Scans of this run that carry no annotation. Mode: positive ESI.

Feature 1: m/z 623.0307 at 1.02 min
540.007 <100.00%>
623.032 <82.30%>
477.989 <36.59%>
558.018 <32.21%>
393.970 <25.88%>
475.994 <21.38%>
455.987 <19.60%>
413.976 <14.91%>
415.973 <12.97%>
541.008 <12.15%>

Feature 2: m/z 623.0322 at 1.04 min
540.006 <100.00%>
623.032 <95.27%>
477.990 <40.08%>
558.017 <31.49%>
475.994 <23.97%>
393.971 <20.08%>
455.986 <18.22%>
413.977 <15.82%>
415.973 <13.19%>
331.953 <10.93%>

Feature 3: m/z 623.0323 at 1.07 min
540.006 <100.00%>
623.032 <94.02%>
477.989 <37.57%>
558.017 <32.66%>
475.995 <24.41%>
393.971 <21.87%>
455.988 <19.01%>
415.972 <14.60%>
413.977 <13.64%>
331.954 <11.74%>

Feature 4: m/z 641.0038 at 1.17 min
602.025 <100.00%>
641.005 <28.34%>
603.034 <19.90%>
582.015 <17.86%>
540.005 <15.30%>
421.087 <7.92%>
622.026 <7.81%>
161.058 <7.06%>
111.049 <6.84%>
353.055 <6.84%>

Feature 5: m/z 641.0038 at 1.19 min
602.025 <100.00%>
603.034 <30.96%>
641.012 <14.23%>
301.111 <10.62%>
455.987 <10.51%>
472.124 <8.81%>
248.976 <8.59%>
361.159 <8.59%>
271.063 <8.36%>
562.002 <8.36%>

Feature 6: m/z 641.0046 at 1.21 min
602.019 <100.00%>
640.999 <26.64%>
582.023 <19.18%>
603.027 <17.80%>
601.971 <17.68%>
622.027 <13.09%>
277.073 <10.10%>
353.181 <9.53%>
368.017 <8.61%>
601.835 <8.26%>

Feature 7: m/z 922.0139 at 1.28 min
922.017 <100.00%>
299.149 <11.20%>
305.137 <10.77%>
622.023 <7.50%>
644.016 <7.41%>
203.065 <7.06%>
396.099 <6.63%>
640.034 <6.29%>
397.087 <5.86%>
546.933 <5.86%>

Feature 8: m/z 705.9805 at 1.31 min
644.012 <100.00%>
705.978 <53.03%>
602.032 <26.10%>
645.005 <13.20%>
548.130 <8.63%>
685.994 <8.63%>
445.231 <7.79%>
603.029 <7.79%>
520.978 <7.59%>
350.052 <7.48%>

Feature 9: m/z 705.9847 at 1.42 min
644.010 <100.00%>
705.984 <39.33%>
602.023 <38.53%>
645.015 <9.95%>
622.032 <8.52%>
621.967 <6.61%>
406.973 <6.21%>
533.958 <5.81%>
643.951 <5.49%>
404.066 <5.26%>

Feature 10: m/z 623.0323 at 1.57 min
540.007 <100.00%>
623.033 <93.32%>
477.990 <42.08%>
558.016 <35.48%>
393.970 <27.35%>
475.993 <25.50%>
455.987 <20.06%>
415.971 <16.73%>
413.976 <15.39%>
351.960 <12.02%>

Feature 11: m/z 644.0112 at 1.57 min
644.011 <100.00%>
602.020 <41.53%>
435.976 <9.41%>
582.015 <8.96%>
519.989 <7.69%>
432.969 <7.15%>
171.037 <6.15%>
345.043 <6.15%>
617.970 <6.15%>
288.087 <5.88%>

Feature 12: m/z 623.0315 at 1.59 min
540.006 <100.00%>
623.032 <96.56%>
477.990 <38.67%>
558.016 <33.31%>
393.970 <24.12%>
475.993 <23.01%>
455.988 <20.01%>
413.976 <14.19%>
415.972 <14.11%>
541.008 <12.14%>

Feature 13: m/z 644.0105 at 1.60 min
644.014 <100.00%>
602.019 <67.97%>
517.994 <13.83%>
455.998 <13.40%>
582.016 <11.60%>
637.979 <10.00%>
622.028 <8.94%>
186.022 <8.72%>
604.016 <8.62%>
222.011 <8.40%>

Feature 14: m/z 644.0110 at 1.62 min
644.011 <100.00%>
602.018 <65.92%>
582.001 <16.48%>
562.013 <15.66%>
603.044 <12.89%>
639.982 <11.26%>
617.969 <10.03%>
315.068 <9.01%>
162.091 <8.09%>
247.935 <8.09%>

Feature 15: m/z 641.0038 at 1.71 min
602.024 <100.00%>
641.003 <22.51%>
603.017 <14.86%>
540.009 <11.64%>
603.074 <8.81%>
291.098 <6.43%>
260.060 <6.12%>
464.104 <5.82%>
346.135 <5.51%>
541.025 <5.36%>

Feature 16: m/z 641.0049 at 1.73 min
602.025 <100.00%>
637.979 <11.32%>
603.021 <10.15%>
391.972 <7.42%>
540.001 <5.39%>
342.893 <5.00%>
384.066 <5.00%>
561.992 <4.92%>
207.097 <4.68%>
517.984 <4.61%>

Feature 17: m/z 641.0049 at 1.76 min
602.020 <100.00%>
603.033 <22.64%>
641.007 <10.82%>
538.002 <6.11%>
582.014 <5.80%>
518.032 <5.72%>
351.099 <5.26%>
540.987 <5.26%>
326.166 <4.95%>
432.979 <4.95%>

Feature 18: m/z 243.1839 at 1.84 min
102.092 <100.00%>
123.119 <41.31%>
124.126 <7.62%>
103.102 <7.47%>
128.107 <6.65%>
184.124 <6.57%>
187.076 <6.05%>
217.009 <5.90%>
173.038 <5.30%>
121.100 <5.23%>

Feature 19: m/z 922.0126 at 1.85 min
922.009 <100.00%>
644.013 <6.07%>
512.558 <4.74%>
297.122 <4.18%>
305.130 <4.07%>
828.491 <4.01%>
244.098 <3.73%>
776.047 <3.45%>
368.097 <3.40%>
578.079 <3.29%>

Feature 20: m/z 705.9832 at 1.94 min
644.005 <100.00%>
705.981 <47.92%>
602.027 <47.83%>
645.026 <11.83%>
469.071 <11.15%>
518.009 <9.47%>
622.032 <9.08%>
156.074 <8.58%>
520.020 <8.58%>
174.129 <8.38%>

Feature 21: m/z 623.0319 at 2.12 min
540.008 <100.00%>
623.035 <88.36%>
477.991 <37.89%>
558.017 <33.45%>
475.994 <25.55%>
393.971 <24.63%>
455.987 <22.03%>
413.977 <15.63%>
415.972 <15.32%>
541.012 <13.01%>

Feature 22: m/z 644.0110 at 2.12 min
644.010 <100.00%>
602.026 <62.65%>
603.024 <22.67%>
455.976 <20.85%>
417.185 <10.83%>
185.950 <9.92%>
211.122 <9.82%>
540.001 <9.31%>
639.955 <8.50%>
213.160 <7.89%>

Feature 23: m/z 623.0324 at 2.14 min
540.006 <100.00%>
623.031 <90.76%>
477.989 <38.59%>
558.017 <36.16%>
475.993 <25.29%>
393.971 <22.01%>
455.986 <21.43%>
415.971 <16.87%>
413.976 <16.40%>
541.010 <12.95%>

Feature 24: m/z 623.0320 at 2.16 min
540.005 <100.00%>
623.033 <89.87%>
477.989 <41.59%>
558.016 <35.27%>
393.971 <24.20%>
475.993 <21.65%>
455.988 <19.38%>
413.977 <15.39%>
415.971 <12.54%>
331.953 <12.03%>

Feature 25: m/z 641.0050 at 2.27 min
602.018 <100.00%>
603.039 <16.47%>
540.009 <9.75%>
538.020 <9.36%>
293.125 <8.58%>
201.126 <7.89%>
164.935 <7.80%>
267.128 <7.12%>
637.966 <7.12%>
232.089 <6.92%>

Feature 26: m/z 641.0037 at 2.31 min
602.022 <100.00%>
603.021 <22.72%>
641.005 <14.03%>
622.027 <12.22%>
214.124 <10.14%>
310.129 <8.33%>
209.982 <7.51%>
637.951 <7.06%>
144.071 <6.60%>
331.211 <6.43%>

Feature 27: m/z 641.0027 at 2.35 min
602.022 <100.00%>
205.091 <8.81%>
541.012 <8.03%>
540.007 <7.00%>
623.027 <6.37%>
603.022 <6.22%>
317.212 <5.98%>
159.126 <5.58%>
195.086 <5.58%>
269.053 <5.58%>

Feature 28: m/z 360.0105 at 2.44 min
183.116 <100.00%>
305.159 <88.87%>
301.075 <80.37%>
171.078 <75.54%>
198.088 <56.69%>
173.130 <53.71%>
146.120 <53.32%>
194.073 <48.51%>
343.194 <48.14%>
143.116 <45.56%>

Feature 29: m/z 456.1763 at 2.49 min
438.165 <100.00%>
178.051 <39.77%>
439.169 <30.49%>
456.179 <27.42%>
220.096 <27.10%>
213.125 <13.81%>
221.100 <13.61%>
275.141 <11.94%>
206.082 <11.24%>
440.166 <9.39%>

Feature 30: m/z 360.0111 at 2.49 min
120.084 <100.00%>
305.153 <78.37%>
213.121 <65.48%>
301.074 <48.54%>
146.116 <46.00%>
199.074 <33.91%>
113.041 <25.15%>
197.133 <25.15%>
228.139 <24.37%>
171.078 <23.97%>

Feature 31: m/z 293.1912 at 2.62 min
202.108 <100.00%>
102.093 <28.10%>
123.118 <22.84%>
145.050 <15.08%>
203.108 <7.39%>
180.104 <4.53%>
120.081 <4.34%>
284.188 <3.93%>
124.120 <3.42%>
193.140 <3.27%>

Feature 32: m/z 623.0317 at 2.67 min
540.006 <100.00%>
623.032 <95.87%>
477.989 <38.75%>
558.016 <33.51%>
393.970 <25.13%>
475.993 <22.33%>
455.987 <20.95%>
415.973 <15.64%>
413.976 <12.17%>
541.010 <11.57%>

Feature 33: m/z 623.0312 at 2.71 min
540.006 <100.00%>
623.032 <89.98%>
477.989 <41.25%>
558.017 <35.18%>
393.971 <24.07%>
475.992 <22.79%>
455.988 <21.50%>
413.976 <15.68%>
415.973 <13.88%>
331.954 <11.85%>

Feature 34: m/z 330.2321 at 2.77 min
116.109 <100.00%>
123.118 <38.57%>
284.088 <19.95%>
173.129 <16.83%>
117.112 <16.54%>
171.149 <15.71%>
330.227 <11.67%>
121.068 <9.08%>
142.127 <7.70%>
237.130 <6.70%>

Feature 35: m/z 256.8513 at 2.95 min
202.108 <100.00%>
102.094 <91.60%>
145.049 <29.10%>
123.117 <27.47%>
203.111 <14.84%>
228.126 <11.69%>
186.107 <10.33%>
240.045 <8.22%>
128.109 <7.90%>
165.106 <7.08%>

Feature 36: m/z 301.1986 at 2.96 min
301.199 <100.00%>
202.108 <44.46%>
102.093 <30.30%>
216.125 <21.78%>
123.119 <20.98%>
145.050 <15.99%>
143.118 <7.60%>
159.068 <7.56%>
146.058 <4.27%>
203.110 <4.26%>

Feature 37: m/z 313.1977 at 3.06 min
120.082 <100.00%>
313.198 <60.21%>
103.056 <15.65%>
121.084 <9.79%>
311.180 <7.77%>
295.183 <5.70%>
166.088 <3.34%>
148.041 <3.09%>
260.056 <3.09%>
269.170 <2.89%>

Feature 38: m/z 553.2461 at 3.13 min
553.247 <100.00%>
495.242 <32.37%>
496.246 <6.63%>
437.240 <5.75%>
215.138 <5.04%>
168.062 <2.86%>
185.095 <2.84%>
178.049 <2.63%>
288.087 <2.55%>
285.170 <2.40%>

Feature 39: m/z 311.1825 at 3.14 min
311.183 <100.00%>
309.165 <7.50%>
266.087 <7.32%>
194.126 <6.85%>
263.123 <6.79%>
161.067 <6.56%>
181.074 <6.45%>
211.089 <6.03%>
200.137 <5.57%>
294.064 <5.57%>

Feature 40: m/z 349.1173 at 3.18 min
349.119 <100.00%>
240.066 <74.22%>
241.072 <23.43%>
120.082 <4.82%>
212.073 <4.53%>
202.106 <4.50%>
188.069 <3.95%>
242.081 <3.72%>
213.074 <3.55%>
123.117 <2.48%>

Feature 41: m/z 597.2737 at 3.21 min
597.273 <100.00%>
539.268 <16.83%>
540.268 <5.48%>
481.262 <4.17%>
110.074 <2.10%>
213.120 <1.59%>
120.083 <1.57%>
233.167 <1.56%>
261.160 <1.38%>
258.079 <1.37%>

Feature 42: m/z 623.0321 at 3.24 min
623.033 <100.00%>
540.006 <96.52%>
477.988 <37.22%>
558.017 <29.82%>
475.994 <19.28%>
393.969 <19.07%>
455.987 <17.26%>
413.976 <14.48%>
415.971 <12.57%>
541.008 <10.96%>

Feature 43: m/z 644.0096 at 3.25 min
641.297 <100.00%>
642.301 <36.99%>
583.297 <20.53%>
258.076 <20.25%>
302.131 <9.64%>
644.001 <8.62%>
227.177 <7.09%>
199.182 <7.04%>
186.096 <6.72%>
227.105 <6.12%>

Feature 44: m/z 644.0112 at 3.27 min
641.301 <100.00%>
642.304 <28.22%>
583.295 <15.31%>
602.019 <6.00%>
284.128 <4.44%>
584.292 <4.13%>
644.010 <3.59%>
258.079 <3.55%>
311.181 <2.13%>

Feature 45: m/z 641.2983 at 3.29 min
641.302 <100.00%>
602.026 <22.45%>
583.289 <12.77%>
415.213 <8.69%>
229.120 <7.36%>
284.129 <7.15%>
230.119 <7.07%>
311.182 <6.90%>
157.135 <5.45%>
159.090 <5.07%>

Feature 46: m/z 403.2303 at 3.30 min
403.229 <100.00%>
385.217 <15.81%>
120.084 <8.40%>
187.091 <8.03%>
159.094 <7.78%>
187.061 <7.51%>
132.083 <6.04%>
246.129 <5.88%>
341.223 <4.24%>
357.223 <3.72%>

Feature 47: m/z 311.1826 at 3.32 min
311.180 <100.00%>
202.111 <42.72%>
120.059 <41.24%>
216.124 <28.54%>
309.167 <20.47%>
159.063 <16.65%>
266.081 <11.35%>
268.098 <11.22%>
102.092 <10.17%>
122.059 <9.99%>

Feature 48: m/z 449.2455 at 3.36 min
447.256 <100.00%>
429.246 <21.36%>
120.082 <7.57%>
231.083 <5.97%>
291.193 <5.44%>
430.246 <4.86%>
110.074 <3.84%>
217.104 <3.77%>
273.184 <3.45%>
411.236 <3.14%>

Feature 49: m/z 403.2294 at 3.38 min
403.231 <100.00%>
385.218 <25.12%>
187.060 <5.33%>
386.222 <4.38%>
345.217 <2.81%>
120.083 <2.76%>
387.235 <2.58%>
102.093 <1.97%>
327.215 <1.84%>
315.175 <1.77%>

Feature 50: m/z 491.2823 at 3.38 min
491.282 <100.00%>
275.110 <76.56%>
473.272 <39.50%>
474.269 <8.75%>
276.112 <7.28%>
455.261 <7.25%>
433.273 <7.04%>
202.106 <4.78%>
456.259 <4.13%>
415.269 <3.74%>

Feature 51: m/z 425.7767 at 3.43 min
202.108 <100.00%>
204.067 <59.28%>
123.117 <24.66%>
248.060 <18.42%>
423.260 <14.76%>
189.066 <14.00%>
245.149 <13.77%>
285.187 <13.24%>
219.148 <12.87%>
190.050 <12.10%>

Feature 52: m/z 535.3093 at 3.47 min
535.307 <100.00%>
319.134 <54.35%>
517.296 <34.94%>
234.113 <32.57%>
499.286 <14.82%>
320.137 <9.53%>
261.131 <8.47%>
235.111 <8.29%>
518.310 <8.18%>
178.048 <6.63%>

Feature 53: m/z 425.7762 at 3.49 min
202.108 <100.00%>
123.120 <24.78%>
284.184 <19.81%>
184.138 <14.61%>
228.122 <13.57%>
203.106 <13.50%>
285.180 <10.09%>
297.148 <10.09%>
216.122 <9.79%>
190.046 <9.34%>

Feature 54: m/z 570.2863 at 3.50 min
202.102 <100.00%>
246.091 <77.05%>
143.027 <22.35%>
245.084 <14.17%>
203.102 <10.17%>
228.132 <10.10%>
184.091 <10.06%>
204.093 <9.04%>
213.128 <8.89%>
125.020 <7.63%>

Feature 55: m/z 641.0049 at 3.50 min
602.019 <100.00%>
285.207 <18.03%>
603.025 <14.95%>
540.011 <13.49%>
201.091 <12.32%>
408.128 <11.88%>
552.119 <11.58%>
253.236 <11.15%>
625.160 <11.15%>
202.108 <11.00%>

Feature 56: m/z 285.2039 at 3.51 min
285.204 <100.00%>
216.106 <40.77%>
202.107 <33.94%>
145.050 <26.46%>
184.135 <11.19%>
123.116 <10.13%>
203.109 <4.69%>
102.090 <3.13%>
165.014 <3.05%>
227.135 <3.05%>

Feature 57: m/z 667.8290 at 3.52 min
180.102 <100.00%>
622.023 <37.13%>
281.148 <35.69%>
120.081 <32.69%>
320.160 <22.46%>
287.138 <20.65%>
338.166 <18.38%>
263.133 <16.03%>
159.078 <14.77%>
586.292 <14.14%>

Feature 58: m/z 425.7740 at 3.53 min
202.109 <100.00%>
295.111 <27.34%>
123.120 <22.78%>
284.186 <22.51%>
245.151 <21.41%>
203.111 <20.68%>
296.110 <20.50%>
267.113 <18.93%>
163.101 <17.30%>
285.180 <16.10%>

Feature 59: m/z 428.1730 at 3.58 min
250.072 <100.00%>
222.041 <18.03%>
204.066 <12.32%>
202.109 <12.11%>
251.076 <12.05%>
178.050 <7.05%>
123.119 <3.50%>
252.076 <2.59%>
192.068 <2.57%>

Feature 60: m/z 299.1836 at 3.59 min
299.184 <100.00%>
202.109 <31.45%>
116.110 <13.54%>
216.122 <11.47%>
123.120 <8.53%>
145.052 <8.42%>
203.115 <6.08%>
225.111 <6.00%>
121.108 <5.86%>
297.160 <4.72%>

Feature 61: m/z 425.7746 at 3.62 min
223.094 <100.00%>
202.108 <34.89%>
224.096 <25.37%>
250.072 <16.32%>
275.079 <9.59%>
123.117 <6.69%>
203.112 <6.12%>
425.778 <5.93%>
309.086 <5.78%>
145.051 <5.45%>

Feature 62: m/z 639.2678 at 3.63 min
275.080 <100.00%>
439.163 <60.84%>
257.069 <24.16%>
440.166 <13.77%>
276.083 <9.99%>
239.058 <7.99%>
441.169 <2.95%>
277.083 <2.08%>

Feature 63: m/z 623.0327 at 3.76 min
540.006 <100.00%>
623.031 <93.42%>
477.990 <37.97%>
558.017 <31.01%>
393.971 <23.08%>
475.993 <22.50%>
455.988 <19.18%>
415.973 <14.02%>
413.977 <13.72%>
331.954 <12.53%>

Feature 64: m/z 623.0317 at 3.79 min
540.006 <100.00%>
623.033 <95.31%>
477.989 <36.29%>
558.015 <31.68%>
475.994 <24.94%>
393.970 <20.98%>
455.988 <20.14%>
415.972 <13.69%>
413.977 <13.68%>
541.010 <11.85%>

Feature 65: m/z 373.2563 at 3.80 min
373.257 <100.00%>
202.109 <18.35%>
114.094 <6.63%>
355.253 <6.63%>
296.936 <6.37%>
258.173 <5.29%>
219.133 <5.13%>
105.074 <4.87%>
270.970 <4.87%>
173.133 <4.71%>

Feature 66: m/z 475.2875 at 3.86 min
475.288 <100.00%>
275.109 <80.08%>
457.277 <68.16%>
458.279 <20.31%>
261.130 <19.03%>
276.112 <6.86%>
168.066 <4.01%>
159.118 <3.87%>
399.276 <3.61%>
473.268 <3.49%>

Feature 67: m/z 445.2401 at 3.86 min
445.241 <100.00%>
231.084 <40.67%>
427.231 <15.26%>
221.070 <8.91%>
202.106 <6.77%>
371.173 <5.69%>
207.055 <5.51%>
195.054 <5.06%>
265.062 <4.74%>
387.231 <3.91%>

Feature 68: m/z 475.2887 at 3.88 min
475.286 <100.00%>
275.108 <28.71%>
457.276 <26.20%>
261.130 <14.87%>
458.276 <7.33%>
473.270 <4.48%>
276.115 <2.93%>
281.150 <2.83%>
459.303 <2.61%>
262.136 <2.43%>

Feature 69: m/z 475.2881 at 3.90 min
475.288 <100.00%>
275.111 <62.01%>
457.276 <45.24%>
261.130 <19.24%>
458.280 <12.77%>
276.116 <6.30%>
399.267 <3.72%>
262.131 <3.12%>
281.157 <2.93%>
166.074 <2.84%>

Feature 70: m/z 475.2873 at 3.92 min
475.287 <100.00%>
275.110 <99.66%>
457.277 <65.87%>
439.265 <25.76%>
458.279 <15.19%>
276.113 <10.13%>
440.268 <6.22%>
417.281 <5.24%>
399.273 <3.45%>
217.103 <2.88%>

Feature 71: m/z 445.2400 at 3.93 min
445.242 <100.00%>
231.084 <37.06%>
427.232 <10.50%>
232.088 <4.50%>
387.244 <3.89%>
202.105 <2.62%>
428.243 <2.31%>
240.158 <2.28%>
193.092 <1.69%>
173.078 <1.68%>

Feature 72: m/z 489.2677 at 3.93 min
489.265 <100.00%>
275.111 <69.19%>
471.254 <22.34%>
138.022 <11.96%>
276.112 <9.38%>
267.065 <9.09%>
415.194 <7.08%>
130.052 <5.13%>
249.054 <4.69%>
149.133 <4.63%>

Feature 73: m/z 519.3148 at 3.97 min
519.313 <100.00%>
319.137 <70.41%>
501.303 <39.79%>
502.307 <10.41%>
483.294 <9.10%>
320.139 <8.29%>
261.131 <5.93%>
503.307 <3.32%>
443.305 <3.05%>
461.303 <2.85%>

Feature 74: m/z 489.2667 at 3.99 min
489.267 <100.00%>
275.109 <84.86%>
471.255 <25.83%>
276.112 <8.97%>
431.270 <7.79%>
472.249 <7.17%>
217.101 <6.66%>
109.103 <6.32%>
189.089 <6.10%>
161.099 <5.60%>

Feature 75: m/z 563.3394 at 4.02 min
563.341 <100.00%>
363.162 <36.84%>
545.329 <31.59%>
546.335 <9.70%>
527.317 <5.62%>
364.166 <5.20%>
528.323 <2.50%>
487.323 <2.17%>
186.170 <1.75%>
159.093 <1.73%>

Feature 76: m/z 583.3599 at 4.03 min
216.123 <100.00%>
369.235 <41.41%>
202.107 <15.91%>
123.120 <15.56%>
217.127 <14.71%>
370.246 <14.51%>
583.354 <12.52%>
286.166 <10.57%>
115.041 <8.28%>
183.177 <7.08%>

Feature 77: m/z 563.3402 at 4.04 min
563.340 <100.00%>
363.162 <49.10%>
545.329 <40.84%>
527.320 <18.16%>
546.325 <12.41%>
364.166 <7.26%>
505.340 <4.14%>
547.341 <3.52%>
305.155 <2.82%>
528.314 <2.55%>

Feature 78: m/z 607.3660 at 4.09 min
607.366 <100.00%>
589.356 <23.71%>
407.189 <19.71%>
571.341 <5.36%>
590.361 <5.22%>
591.353 <2.08%>
549.376 <2.02%>
130.085 <1.89%>
408.195 <1.55%>
572.358 <1.55%>

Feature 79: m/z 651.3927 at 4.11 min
651.391 <100.00%>
633.385 <20.21%>
451.219 <9.90%>
634.380 <6.21%>
268.097 <1.98%>
204.069 <1.97%>
452.221 <1.86%>
615.364 <1.73%>
594.389 <1.54%>
593.397 <1.50%>

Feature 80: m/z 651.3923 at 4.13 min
651.393 <100.00%>
633.381 <28.81%>
451.214 <17.74%>
634.383 <8.13%>
615.372 <3.74%>
616.377 <3.56%>
268.097 <3.07%>
593.394 <2.57%>
452.219 <1.98%>
635.374 <1.81%>

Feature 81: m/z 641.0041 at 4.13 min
602.029 <100.00%>
197.149 <20.58%>
220.099 <19.90%>
202.115 <18.70%>
603.042 <18.01%>
465.207 <15.95%>
330.067 <14.58%>
638.286 <14.06%>
412.303 <13.38%>
284.145 <13.21%>

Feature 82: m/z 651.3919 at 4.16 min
651.398 <100.00%>
633.389 <15.92%>
109.104 <9.26%>
187.109 <9.00%>
165.155 <8.31%>
99.083 <8.13%>
649.380 <8.04%>
451.221 <7.44%>
469.093 <6.84%>
141.073 <6.74%>

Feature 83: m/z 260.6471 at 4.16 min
185.098 <100.00%>
126.026 <44.53%>
235.133 <34.89%>
170.074 <25.56%>
107.051 <24.95%>
171.122 <23.73%>
127.033 <15.21%>
133.067 <13.28%>
102.097 <12.98%>
145.051 <12.78%>

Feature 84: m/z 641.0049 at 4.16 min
602.026 <100.00%>
511.253 <14.79%>
603.038 <12.57%>
639.316 <12.12%>
310.035 <11.12%>
327.110 <10.24%>
622.004 <10.01%>
306.145 <9.79%>
355.210 <9.34%>
512.240 <9.23%>

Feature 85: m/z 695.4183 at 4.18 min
695.419 <100.00%>
677.408 <12.65%>
495.228 <10.06%>
147.073 <5.65%>
209.049 <5.27%>
185.099 <4.60%>
110.075 <4.36%>
293.108 <4.26%>
692.325 <3.88%>
220.106 <3.78%>

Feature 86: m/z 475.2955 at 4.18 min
275.109 <100.00%>
457.275 <93.12%>
319.070 <34.47%>
186.078 <15.22%>
189.093 <13.33%>
197.134 <12.47%>
237.130 <12.47%>
149.098 <12.35%>
270.131 <11.31%>
207.118 <10.64%>

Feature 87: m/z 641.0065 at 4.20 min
602.026 <100.00%>
289.180 <14.50%>
629.790 <12.00%>
603.031 <11.63%>
327.136 <11.50%>
582.025 <11.00%>
561.286 <10.63%>
358.212 <10.00%>
228.132 <9.50%>
596.334 <9.50%>

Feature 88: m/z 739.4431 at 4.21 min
739.444 <100.00%>
721.448 <21.37%>
476.180 <9.35%>
413.263 <9.25%>
370.227 <8.84%>
203.097 <8.43%>
340.152 <8.22%>
202.107 <7.81%>
341.156 <7.81%>
592.271 <7.81%>

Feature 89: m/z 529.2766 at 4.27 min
529.276 <100.00%>
403.210 <59.86%>
404.211 <13.04%>
527.278 <8.81%>
405.210 <5.11%>
213.160 <4.19%>
403.159 <3.94%>
403.267 <3.91%>
527.343 <3.87%>
509.249 <3.80%>

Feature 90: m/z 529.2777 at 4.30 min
529.278 <100.00%>
403.206 <29.08%>
527.266 <22.74%>
527.317 <19.42%>
405.236 <16.20%>
217.121 <11.37%>
192.100 <11.27%>
374.270 <10.86%>
134.074 <8.95%>
195.118 <8.65%>

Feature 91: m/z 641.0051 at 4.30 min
602.026 <100.00%>
603.024 <13.45%>
216.122 <13.22%>
455.985 <11.69%>
301.125 <11.11%>
428.108 <11.11%>
321.038 <10.88%>
122.026 <9.94%>
205.066 <9.59%>
558.419 <9.24%>

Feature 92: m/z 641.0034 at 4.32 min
602.029 <100.00%>
603.031 <37.26%>
301.123 <33.03%>
640.997 <24.89%>
545.290 <16.75%>
592.279 <15.23%>
500.001 <13.88%>
407.265 <13.27%>
523.283 <12.52%>
138.055 <12.22%>

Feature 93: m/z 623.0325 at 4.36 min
623.032 <100.00%>
540.006 <93.97%>
477.989 <35.96%>
558.017 <33.05%>
475.993 <21.84%>
393.971 <19.47%>
455.987 <19.37%>
413.977 <14.06%>
415.972 <13.03%>
541.008 <10.34%>

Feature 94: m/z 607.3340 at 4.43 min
407.190 <100.00%>
451.214 <50.77%>
589.355 <49.49%>
201.128 <40.98%>
590.349 <29.76%>
408.189 <19.58%>
549.351 <19.20%>
449.195 <15.72%>
205.123 <14.69%>
550.351 <13.14%>

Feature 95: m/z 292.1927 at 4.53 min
202.108 <100.00%>
216.122 <31.20%>
145.052 <29.37%>
102.092 <22.27%>
159.065 <21.79%>
123.119 <17.96%>
245.152 <17.40%>
146.053 <13.56%>
162.084 <13.33%>
203.114 <12.93%>

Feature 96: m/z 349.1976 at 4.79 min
249.112 <100.00%>
349.197 <68.75%>
250.114 <17.87%>
102.096 <11.54%>
347.179 <10.59%>
202.106 <9.78%>
231.090 <8.53%>
145.050 <7.65%>
227.158 <6.69%>
265.147 <6.25%>

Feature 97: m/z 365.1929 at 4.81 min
277.108 <100.00%>
219.100 <91.31%>
202.109 <25.37%>
207.103 <24.40%>
305.169 <17.96%>
249.110 <16.91%>
191.101 <15.30%>
247.095 <14.82%>
265.102 <13.12%>
220.098 <10.47%>

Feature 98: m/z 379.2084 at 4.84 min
247.093 <100.00%>
379.211 <23.25%>
261.111 <19.46%>
248.098 <16.30%>
202.107 <12.01%>
279.122 <11.95%>
123.116 <8.09%>
246.081 <6.96%>
223.045 <5.68%>
133.046 <5.52%>

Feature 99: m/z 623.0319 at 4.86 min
540.006 <100.00%>
623.032 <85.64%>
477.989 <35.77%>
558.016 <33.00%>
393.970 <24.36%>
475.994 <22.03%>
455.988 <19.65%>
415.971 <15.38%>
413.977 <15.32%>
541.008 <12.09%>

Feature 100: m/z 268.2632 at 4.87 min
268.262 <100.00%>
202.109 <34.47%>
145.051 <22.00%>
198.184 <21.52%>
109.103 <19.24%>
102.094 <17.33%>
186.185 <16.58%>
95.089 <16.19%>
103.094 <8.95%>
132.980 <7.43%>

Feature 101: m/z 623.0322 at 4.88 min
540.006 <100.00%>
623.032 <95.34%>
477.989 <38.39%>
558.017 <33.14%>
393.971 <23.56%>
475.992 <22.82%>
455.987 <20.85%>
331.955 <14.94%>
415.972 <14.65%>
413.976 <13.73%>

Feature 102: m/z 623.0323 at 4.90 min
540.006 <100.00%>
623.031 <87.90%>
477.989 <35.16%>
558.017 <31.39%>
475.994 <23.25%>
393.970 <19.42%>
455.988 <18.37%>
413.975 <14.86%>
331.953 <13.53%>
415.972 <12.95%>

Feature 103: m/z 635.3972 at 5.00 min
635.397 <100.00%>
617.388 <24.45%>
451.215 <8.59%>
618.393 <8.33%>
577.399 <2.71%>
619.400 <1.96%>
452.217 <1.56%>
559.399 <1.23%>
578.404 <0.95%>
559.369 <0.94%>

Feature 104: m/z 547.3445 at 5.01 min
547.345 <100.00%>
529.336 <54.83%>
363.162 <51.07%>
530.337 <17.68%>
364.164 <5.84%>
489.341 <5.54%>
471.329 <5.04%>
305.155 <4.41%>
545.278 <3.52%>
531.338 <3.04%>

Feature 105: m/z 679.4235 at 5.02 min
679.423 <100.00%>
661.417 <16.10%>
662.415 <6.10%>
495.242 <4.46%>
621.420 <2.90%>
663.417 <1.26%>
437.237 <1.22%>
622.427 <1.14%>
603.404 <1.06%>
496.241 <0.97%>

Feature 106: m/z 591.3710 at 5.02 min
591.371 <100.00%>
573.360 <40.38%>
407.188 <20.15%>
574.363 <13.48%>
408.194 <4.59%>
533.367 <3.79%>
575.365 <3.00%>
515.356 <2.33%>
349.188 <1.86%>
285.142 <1.00%>

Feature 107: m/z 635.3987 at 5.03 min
635.398 <100.00%>
617.387 <21.39%>
618.392 <8.34%>
451.215 <6.56%>
577.392 <3.96%>
619.402 <1.62%>
559.385 <1.49%>
452.224 <1.24%>
578.402 <1.24%>
633.381 <0.98%>

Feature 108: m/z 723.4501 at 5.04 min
723.451 <100.00%>
705.437 <12.24%>
379.204 <4.16%>
539.273 <4.14%>
706.444 <3.19%>
665.447 <2.86%>
219.098 <2.29%>
413.174 <2.24%>
103.042 <2.23%>
540.279 <2.13%>

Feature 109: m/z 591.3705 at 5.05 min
591.372 <100.00%>
573.368 <30.20%>
407.185 <12.60%>
533.365 <8.48%>
574.381 <6.79%>
574.352 <5.33%>
408.196 <4.31%>
187.031 <3.53%>
575.365 <3.43%>
352.199 <3.26%>

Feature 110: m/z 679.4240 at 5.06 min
679.423 <100.00%>
661.414 <16.13%>
495.242 <4.48%>
662.420 <4.24%>
621.415 <3.32%>
663.419 <1.64%>
603.405 <1.30%>
103.041 <0.98%>
496.246 <0.69%>
437.230 <0.63%>

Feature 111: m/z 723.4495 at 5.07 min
723.450 <100.00%>
705.438 <7.53%>
706.445 <3.15%>
539.266 <1.95%>
707.453 <1.66%>
665.449 <1.41%>
540.271 <0.62%>
184.070 <0.58%>
721.417 <0.56%>

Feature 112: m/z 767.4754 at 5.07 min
767.475 <100.00%>
749.470 <5.37%>
207.122 <2.95%>
103.033 <2.59%>
275.130 <2.42%>
104.047 <2.39%>
461.177 <2.36%>
120.080 <2.22%>
406.290 <2.19%>
251.089 <2.17%>

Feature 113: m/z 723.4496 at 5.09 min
723.449 <100.00%>
705.436 <10.14%>
539.259 <2.65%>
706.439 <2.62%>
665.449 <1.94%>
540.268 <0.87%>
367.177 <0.86%>
103.042 <0.82%>
666.453 <0.80%>
177.114 <0.72%>

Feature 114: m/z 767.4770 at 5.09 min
767.472 <100.00%>
749.466 <6.42%>
750.466 <1.47%>
709.469 <1.12%>
103.041 <1.08%>
133.093 <0.96%>
710.469 <0.90%>
583.308 <0.86%>
749.405 <0.79%>
250.154 <0.75%>

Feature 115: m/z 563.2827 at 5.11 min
563.282 <100.00%>
291.191 <85.16%>
363.142 <36.28%>
333.164 <32.42%>
459.236 <28.20%>
292.200 <26.61%>
501.243 <25.05%>
174.062 <22.78%>
193.084 <21.95%>
261.146 <20.89%>

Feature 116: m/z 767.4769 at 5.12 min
453.188 <100.00%>
454.191 <71.53%>
767.480 <39.72%>
455.199 <18.66%>
333.202 <15.27%>
335.221 <6.00%>
334.206 <5.56%>
453.134 <2.98%>
456.193 <2.98%>
457.242 <2.83%>

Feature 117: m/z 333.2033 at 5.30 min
333.202 <100.00%>
331.201 <15.08%>
179.110 <10.02%>
176.146 <9.20%>
145.049 <7.87%>
123.117 <7.50%>
315.194 <6.76%>
271.087 <6.53%>
147.114 <6.31%>
101.099 <5.94%>

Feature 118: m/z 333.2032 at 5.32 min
333.202 <100.00%>
202.103 <12.74%>
245.165 <9.56%>
331.182 <8.43%>
269.103 <7.81%>
105.068 <7.71%>
227.152 <7.71%>
149.022 <7.09%>
325.131 <6.99%>
202.126 <6.78%>

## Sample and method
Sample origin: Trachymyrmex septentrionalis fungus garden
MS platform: maXis
Method: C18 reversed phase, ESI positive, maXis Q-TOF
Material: fungus garden
Extract: dichloromethane:methanol 2:1
Project: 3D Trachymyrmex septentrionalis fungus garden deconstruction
